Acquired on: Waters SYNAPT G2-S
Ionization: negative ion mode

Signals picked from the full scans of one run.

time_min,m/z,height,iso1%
13.65,728.833,1.1e3,-
13.65,290.945,1.1e3,-
13.65,524.877,1.1e3,-
13.65,374.901,1.0e3,-
13.65,157.011,9.3e2,-
13.65,456.892,9.2e2,-
13.65,646.844,8.7e2,-
13.65,292.983,8.6e2,-
13.65,308.910,5.8e2,-
13.65,496.940,5.2e2,-
13.65,562.797,4.9e2,-
13.65,366.924,4.8e2,-
13.65,632.911,4.8e2,-
13.65,376.900,4.4e2,-
13.65,806.783,3.8e2,-
13.65,512.869,3.6e2,-
13.65,444.885,3.6e2,-
13.65,738.782,3.5e2,-
13.70,536.874,5.7e3,-
13.70,468.889,5.4e3,-
13.70,582.870,3.6e3,16
13.70,400.903,2.7e3,-
13.70,650.855,2.2e3,-
13.70,718.839,1.8e3,-
13.70,426.917,1.7e3,-
13.70,786.825,1.3e3,-
13.70,394.885,1.3e3,-
13.70,660.847,1.1e3,-
13.70,494.902,1.0e3,-
13.70,326.899,9.9e2,-
13.70,190.927,8.3e2,-
13.70,834.739,8.0e2,-
13.70,258.913,7.3e2,-
13.70,766.755,7.1e2,-
13.70,298.939,6.8e2,-
13.70,358.930,6.4e2,-
13.70,676.821,6.1e2,-
13.70,428.955,4.0e2,-
13.76,514.884,4.3e3,-
13.76,446.898,4.0e3,11
13.76,756.804,1.8e3,-
13.76,598.841,1.6e3,-
13.76,666.826,1.4e3,-
13.76,530.857,1.2e3,-
13.76,802.801,1.0e3,-
13.76,526.843,5.7e2,-
13.76,365.883,5.6e2,-
13.76,600.841,5.6e2,-
13.76,594.831,5.6e2,-
13.76,222.960,4.8e2,-
13.76,670.802,4.7e2,-
13.76,608.793,3.8e2,-
13.76,294.949,3.4e2,-
13.76,323.215,2.7e2,-
13.83,310.927,5.3e3,-
13.83,586.847,1.3e3,-
13.83,654.831,7.7e2,-
13.83,232.913,4.1e2,-
13.89,396.885,2.2e3,-
13.89,518.860,1.5e3,-
13.89,268.866,1.5e3,-
13.89,332.876,1.4e3,-
13.89,178.932,9.7e2,-
13.89,200.880,7.9e2,-
13.89,404.837,6.4e2,-
13.89,536.832,5.8e2,-
13.89,644.838,5.8e2,-
13.89,195.911,4.9e2,-
13.89,172.957,4.0e2,-
13.89,276.946,3.6e2,-
13.89,172.884,3.3e2,-
13.89,286.966,2.0e2,-
13.96,328.899,2.6e3,-
13.96,260.914,1.3e3,-
13.96,292.923,1.1e3,-
13.96,360.907,1.1e3,-
13.96,330.895,1.0e3,-
13.96,398.881,8.1e2,-
13.96,208.960,7.9e2,-
13.96,460.851,7.8e2,-
13.96,178.948,7.1e2,-
13.96,484.812,6.3e2,-
13.96,716.800,4.2e2,-
13.96,688.769,4.2e2,-
13.96,162.955,3.7e2,-
13.96,646.741,2.2e2,-
14.02,192.928,5.7e3,-
14.02,320.883,4.7e3,-
14.02,288.934,3.6e3,-
14.02,158.978,3.1e3,17
14.02,189.931,2.8e3,-
14.02,326.860,2.6e3,-
14.02,146.923,2.4e3,-
14.02,102.934,2.3e3,-
14.02,520.822,2.2e3,-
14.02,458.853,2.1e3,-
14.02,222.868,2.0e3,-
14.02,194.923,1.8e3,-
14.02,114.989,1.5e3,-
14.02,434.864,1.4e3,-
